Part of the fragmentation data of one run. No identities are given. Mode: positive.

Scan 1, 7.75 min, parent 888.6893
888.682, 1.00
441.284, 0.53
431.392, 0.15
423.276, 0.11
387.256, 0.08
263.238, 0.07
165.088, 0.06
405.269, 0.06
361.267, 0.05
830.649, 0.04
830.682, 0.04
789.689, 0.04
265.253, 0.04
377.275, 0.04
369.237, 0.04
359.263, 0.04
379.298, 0.03
341.250, 0.03
377.265, 0.02
829.570, 0.02
825.551, 0.02
705.517, 0.02
319.270, 0.02
184.082, 0.02
245.226, 0.02
184.071, 0.02
885.806, 0.02
377.297, 0.01

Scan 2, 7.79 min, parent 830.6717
772.616, 1.00
830.669, 0.52
184.073, 0.13
385.279, 0.03
446.339, 0.02

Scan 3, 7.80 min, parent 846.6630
788.668, 1.00
184.073, 0.18
787.666, 0.06
788.585, 0.02

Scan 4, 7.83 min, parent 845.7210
787.665, 1.00
184.073, 0.18
845.716, 0.14

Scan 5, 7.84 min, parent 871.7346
813.680, 1.00
184.073, 0.16
871.733, 0.12

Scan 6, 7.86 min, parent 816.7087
758.567, 1.00
184.073, 0.96
185.076, 0.29
186.077, 0.21
798.677, 0.06

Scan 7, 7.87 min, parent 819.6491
819.650, 1.00
761.584, 0.26
184.073, 0.11
760.605, 0.03
790.114, 0.03
630.617, 0.01
787.666, 0.01
185.076, 0.01
760.547, 0.01
612.589, 0.01
813.699, 0.01
813.664, 0.01
792.548, 0.01
586.593, 0.01
636.623, 0.01

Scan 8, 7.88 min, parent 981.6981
787.667, 1.00
981.695, 0.19
184.073, 0.13

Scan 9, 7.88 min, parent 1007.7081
813.683, 1.00
1007.708, 0.19
184.073, 0.12

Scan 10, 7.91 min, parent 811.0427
751.578, 1.00
792.666, 0.97
627.586, 0.52
630.617, 0.42
264.269, 0.25
184.074, 0.17
612.607, 0.11
626.587, 0.09
750.574, 0.07
648.626, 0.05
752.591, 0.03
793.663, 0.03
808.040, 0.03
614.616, 0.02
282.280, 0.02

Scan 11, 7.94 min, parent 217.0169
217.016, 1.00
173.082, 0.15
155.069, 0.12
175.984, 0.10
111.045, 0.05
83.052, 0.04
55.059, 0.02
133.974, 0.02
177.012, 0.01
137.058, 0.01
115.963, 0.01
157.023, 0.01
98.970, 0.01
143.081, 0.01
89.059, 0.01

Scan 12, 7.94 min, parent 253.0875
195.035, 1.00
116.968, 0.62
59.063, 0.37
253.090, 0.12
134.978, 0.05
88.937, 0.03
114.954, 0.02
152.991, 0.02

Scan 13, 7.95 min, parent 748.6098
748.612, 1.00
607.559, 0.23
184.073, 0.18
185.076, 0.01
311.300, 0.01
124.998, 0.01

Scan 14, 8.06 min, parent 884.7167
826.660, 1.00
884.707, 0.24
824.666, 0.17
184.073, 0.08
825.655, 0.02
765.594, 0.02

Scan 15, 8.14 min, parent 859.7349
801.682, 1.00
184.073, 0.17
859.730, 0.13

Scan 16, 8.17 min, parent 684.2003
684.199, 1.00
429.088, 0.23
341.019, 0.15
355.069, 0.10
221.085, 0.04
281.051, 0.03
400.983, 0.02
266.998, 0.02
207.035, 0.02
359.029, 0.02
489.051, 0.01
295.104, 0.01
147.066, 0.01
474.996, 0.01
563.062, 0.01
225.043, 0.01
324.984, 0.01
667.178, 0.01
651.155, 0.01
239.095, 0.01

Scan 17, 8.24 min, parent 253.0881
195.036, 1.00
116.968, 0.62
59.063, 0.41
253.090, 0.11
134.978, 0.05
88.937, 0.03
152.989, 0.02
114.951, 0.02

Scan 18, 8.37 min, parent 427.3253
427.328, 1.00
418.318, 0.16
232.988, 0.12
264.270, 0.09
162.944, 0.09
406.340, 0.06
101.061, 0.03
410.398, 0.03
367.056, 0.03
59.054, 0.03
263.023, 0.03
410.275, 0.02
218.144, 0.02
118.920, 0.02
232.999, 0.02
222.017, 0.02
195.042, 0.02
184.073, 0.02
180.953, 0.02
81.068, 0.01
295.203, 0.01

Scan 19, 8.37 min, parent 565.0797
371.053, 1.00
195.035, 0.23
329.008, 0.16
565.086, 0.07
310.999, 0.05
116.971, 0.02
268.948, 0.02

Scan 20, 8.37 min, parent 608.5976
590.583, 1.00
236.235, 0.41
572.576, 0.13
608.592, 0.12
250.253, 0.06
254.248, 0.05
224.236, 0.04
560.560, 0.04
591.378, 0.04
264.271, 0.03

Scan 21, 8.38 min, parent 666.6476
666.641, 1.00
648.628, 0.24
631.561, 0.21
311.297, 0.07
337.271, 0.05
631.391, 0.05
59.064, 0.05
369.351, 0.04
262.250, 0.02
300.288, 0.02
630.621, 0.02
263.254, 0.02
649.577, 0.01
631.435, 0.01
621.287, 0.01
618.588, 0.01

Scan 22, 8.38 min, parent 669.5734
59.062, 1.00

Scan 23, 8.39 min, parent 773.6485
773.647, 1.00
632.633, 0.56
614.622, 0.15
184.073, 0.12
755.646, 0.07
392.388, 0.04
712.594, 0.04
264.268, 0.04
614.591, 0.02
125.001, 0.02

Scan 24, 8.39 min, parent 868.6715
868.676, 1.00
810.600, 0.61
184.073, 0.13
838.673, 0.10
809.533, 0.02
809.630, 0.01

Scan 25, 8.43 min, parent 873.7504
815.699, 1.00
873.749, 0.16
184.073, 0.15

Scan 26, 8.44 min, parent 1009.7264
815.697, 1.00
1009.722, 0.21
184.073, 0.12

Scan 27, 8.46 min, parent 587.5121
587.515, 1.00
59.063, 0.32
195.035, 0.12
552.491, 0.10
116.968, 0.06
570.375, 0.05
393.295, 0.04
570.450, 0.03
552.419, 0.02
552.507, 0.02
552.518, 0.02
314.267, 0.02
393.045, 0.02
370.366, 0.02
552.545, 0.02
535.334, 0.02
527.154, 0.02
449.404, 0.01
217.019, 0.01
203.128, 0.01
196.039, 0.01
264.263, 0.01
261.161, 0.01
570.489, 0.01
531.372, 0.01

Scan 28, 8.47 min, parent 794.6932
184.073, 1.00
264.269, 0.50
614.617, 0.18
616.640, 0.12
735.526, 0.12
632.634, 0.10
736.589, 0.07
611.519, 0.07
282.279, 0.07
614.642, 0.07
252.272, 0.06
494.404, 0.06
735.560, 0.06
777.650, 0.05
508.362, 0.05
195.034, 0.04
523.465, 0.04
653.547, 0.04
605.547, 0.04
600.374, 0.04
495.377, 0.03

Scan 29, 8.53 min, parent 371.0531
195.036, 1.00
371.055, 0.87
116.969, 0.57
329.007, 0.44
59.064, 0.19
311.000, 0.17
268.954, 0.16
310.985, 0.12
353.037, 0.11
129.053, 0.06
195.005, 0.06
268.268, 0.05
118.988, 0.04
206.898, 0.04
101.059, 0.03
182.843, 0.03
177.137, 0.03

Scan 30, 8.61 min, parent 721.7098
721.706, 1.00
604.604, 0.98
580.536, 0.60
59.063, 0.36
622.617, 0.24
622.593, 0.16
236.243, 0.12
586.588, 0.12
451.213, 0.09
264.286, 0.09
184.074, 0.07
719.228, 0.07
630.583, 0.06
195.032, 0.06
630.617, 0.05
254.245, 0.05
645.612, 0.05
264.268, 0.03

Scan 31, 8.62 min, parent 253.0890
195.036, 1.00
116.968, 0.60
59.063, 0.38
253.090, 0.11
134.978, 0.05
152.989, 0.03
88.937, 0.02

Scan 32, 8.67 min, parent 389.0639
195.036, 1.00
116.968, 0.28
371.055, 0.20
389.065, 0.09
134.979, 0.04

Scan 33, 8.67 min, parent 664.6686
664.672, 1.00
646.643, 0.48
279.287, 0.15
278.287, 0.11
59.062, 0.10
629.546, 0.06
628.631, 0.06
608.387, 0.04
647.551, 0.03
644.620, 0.03
552.334, 0.03
369.355, 0.02
496.267, 0.02
647.461, 0.02
629.623, 0.02
588.604, 0.02
365.306, 0.02
395.252, 0.02
606.631, 0.02
266.282, 0.02
280.297, 0.02
647.642, 0.02
608.409, 0.02
297.293, 0.01
646.679, 0.01

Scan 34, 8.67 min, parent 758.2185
758.219, 1.00
184.073, 0.31
281.052, 0.15
429.087, 0.13
503.112, 0.12
355.073, 0.08
415.041, 0.07
341.019, 0.06
221.087, 0.03
207.033, 0.02
147.069, 0.02
295.101, 0.02
756.172, 0.01
299.064, 0.01
267.002, 0.01
369.113, 0.01
326.970, 0.01
225.038, 0.01
149.042, 0.01
477.972, 0.01
475.008, 0.01

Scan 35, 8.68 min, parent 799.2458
799.252, 1.00
411.045, 0.82
217.018, 0.57
605.077, 0.37
184.074, 0.22
59.063, 0.07
587.073, 0.06
587.057, 0.03
796.687, 0.02
781.105, 0.02

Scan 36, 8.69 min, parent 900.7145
841.609, 1.00
253.088, 0.97
195.037, 0.39
717.621, 0.23
706.678, 0.19
842.720, 0.09
184.075, 0.08
59.061, 0.07
775.549, 0.07
237.081, 0.04

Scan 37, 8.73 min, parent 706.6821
706.681, 1.00
59.063, 0.11
385.349, 0.11
671.573, 0.05
704.421, 0.04
648.631, 0.03
630.623, 0.02
620.623, 0.02
262.243, 0.02
689.581, 0.02
688.614, 0.02
311.263, 0.01
184.070, 0.01
333.289, 0.01
367.337, 0.01
359.302, 0.01
161.139, 0.01
415.325, 0.01
333.264, 0.01

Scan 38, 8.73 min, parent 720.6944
720.696, 1.00
579.532, 0.13
59.063, 0.08
644.647, 0.03
184.073, 0.02
662.643, 0.02
369.348, 0.02
579.496, 0.01
718.372, 0.01
685.465, 0.01
296.294, 0.01
253.255, 0.01
633.611, 0.01
626.626, 0.01
605.554, 0.01

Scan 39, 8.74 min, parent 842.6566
184.072, 1.00
195.036, 0.82
648.631, 0.21
784.593, 0.21
630.610, 0.13
185.075, 0.11
784.559, 0.09
782.552, 0.09
783.579, 0.09
670.637, 0.08
658.589, 0.07
648.598, 0.07
630.992, 0.07
631.020, 0.07
116.969, 0.06
780.526, 0.06
571.458, 0.05
840.036, 0.05
59.063, 0.05
738.548, 0.05
824.693, 0.05
824.717, 0.05
825.020, 0.04
124.997, 0.04
177.163, 0.04
684.633, 0.03

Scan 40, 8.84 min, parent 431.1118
237.083, 1.00
195.035, 0.65
116.968, 0.16
431.114, 0.12
134.979, 0.03

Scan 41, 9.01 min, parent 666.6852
666.680, 1.00
648.659, 0.21
369.352, 0.12
59.062, 0.12
648.620, 0.07
649.297, 0.06
649.536, 0.03
631.542, 0.03
631.584, 0.02
630.636, 0.02
264.274, 0.02
280.308, 0.02
631.631, 0.02
630.658, 0.02
537.271, 0.02
311.294, 0.01
664.518, 0.01
648.401, 0.01
631.564, 0.01
631.674, 0.01
621.330, 0.01
281.241, 0.01
265.266, 0.01
368.391, 0.01
266.282, 0.01
155.068, 0.01
613.419, 0.01
135.115, 0.01

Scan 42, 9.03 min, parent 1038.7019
389.064, 1.00
371.054, 0.78
195.035, 0.58
1038.698, 0.16
985.751, 0.14
844.675, 0.11
756.562, 0.09
844.739, 0.08
1021.859, 0.07
614.550, 0.07
310.309, 0.07
1021.815, 0.07
613.559, 0.04
184.070, 0.04
116.969, 0.03
59.062, 0.03
282.283, 0.02
782.571, 0.02

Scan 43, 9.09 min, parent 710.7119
710.711, 1.00
647.654, 0.21
59.063, 0.12
665.663, 0.06
278.283, 0.04
652.658, 0.03
279.287, 0.03
634.653, 0.02
629.643, 0.02
646.649, 0.01
708.426, 0.01
296.293, 0.01
368.382, 0.01
675.614, 0.01
266.279, 0.01

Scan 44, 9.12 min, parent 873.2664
873.272, 1.00
184.074, 0.42
815.713, 0.13
815.673, 0.13
195.038, 0.13
59.062, 0.04
854.794, 0.03
814.689, 0.03
838.685, 0.02
814.619, 0.02
814.720, 0.02
711.374, 0.02
196.040, 0.02
185.077, 0.01
125.005, 0.01
412.307, 0.01
59.066, 0.01
237.082, 0.01

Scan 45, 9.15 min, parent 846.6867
846.690, 1.00
195.035, 0.25
788.609, 0.22
184.073, 0.10
788.675, 0.03
787.609, 0.03
786.553, 0.02
575.510, 0.02
759.567, 0.01
652.624, 0.01
506.372, 0.01
829.672, 0.01
646.644, 0.01
116.967, 0.01
555.481, 0.01
185.093, 0.01
829.735, 0.01
786.613, 0.01
196.044, 0.01

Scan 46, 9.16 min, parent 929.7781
929.782, 1.00
894.637, 0.11
870.654, 0.08
871.693, 0.07
59.063, 0.06
735.577, 0.06
870.625, 0.05
818.508, 0.04
735.554, 0.03
832.534, 0.03
724.689, 0.03
864.609, 0.03
926.545, 0.03
871.607, 0.02
869.563, 0.02
630.469, 0.02
912.557, 0.02
869.621, 0.02
762.507, 0.02
746.642, 0.02
647.655, 0.01
928.143, 0.01
902.496, 0.01
871.409, 0.01
832.671, 0.01
184.073, 0.01
253.084, 0.01
902.450, 0.01

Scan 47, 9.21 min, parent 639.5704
604.540, 1.00
622.310, 0.74
340.293, 0.60
339.295, 0.33
369.364, 0.28
510.191, 0.27
622.331, 0.24
609.232, 0.18
510.176, 0.16
369.349, 0.16
454.121, 0.15
509.177, 0.11
195.039, 0.10
368.366, 0.09
272.222, 0.08
237.082, 0.07

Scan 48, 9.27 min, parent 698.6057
698.598, 1.00
369.352, 0.58
680.626, 0.17
647.582, 0.07
439.377, 0.04
370.359, 0.04
453.388, 0.03
367.337, 0.03
257.217, 0.03
481.421, 0.03
367.326, 0.02
243.210, 0.02
215.175, 0.02
147.118, 0.02
580.513, 0.02
135.122, 0.02
537.479, 0.02
680.579, 0.02
161.127, 0.01
261.257, 0.01

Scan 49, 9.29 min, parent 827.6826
827.693, 1.00
184.073, 0.17
769.604, 0.12
681.620, 0.10
538.494, 0.05
664.631, 0.04
682.622, 0.03
647.588, 0.03
810.730, 0.02
59.060, 0.02
125.001, 0.01
195.026, 0.01
680.603, 0.01

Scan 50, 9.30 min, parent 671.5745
369.352, 1.00
671.573, 0.73
636.591, 0.35
426.388, 0.07
175.151, 0.06
303.227, 0.05
398.375, 0.05
259.238, 0.04
203.177, 0.04
189.160, 0.04
161.135, 0.04
109.103, 0.03
147.119, 0.03

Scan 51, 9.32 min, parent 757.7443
757.744, 1.00
697.585, 0.35
100.112, 0.32
337.246, 0.11
338.243, 0.09
184.072, 0.06
356.254, 0.06
355.249, 0.05
398.292, 0.03
417.306, 0.02
696.585, 0.02
83.088, 0.02
525.479, 0.01
397.311, 0.01
697.636, 0.01
563.353, 0.01

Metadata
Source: Homo sapiens
Sample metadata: material: serum; treatment: aromatase inhibitor therapy; method: positive mode; clinical group: no significant arthralgia, stayed on therapy; time: 3 months
Study: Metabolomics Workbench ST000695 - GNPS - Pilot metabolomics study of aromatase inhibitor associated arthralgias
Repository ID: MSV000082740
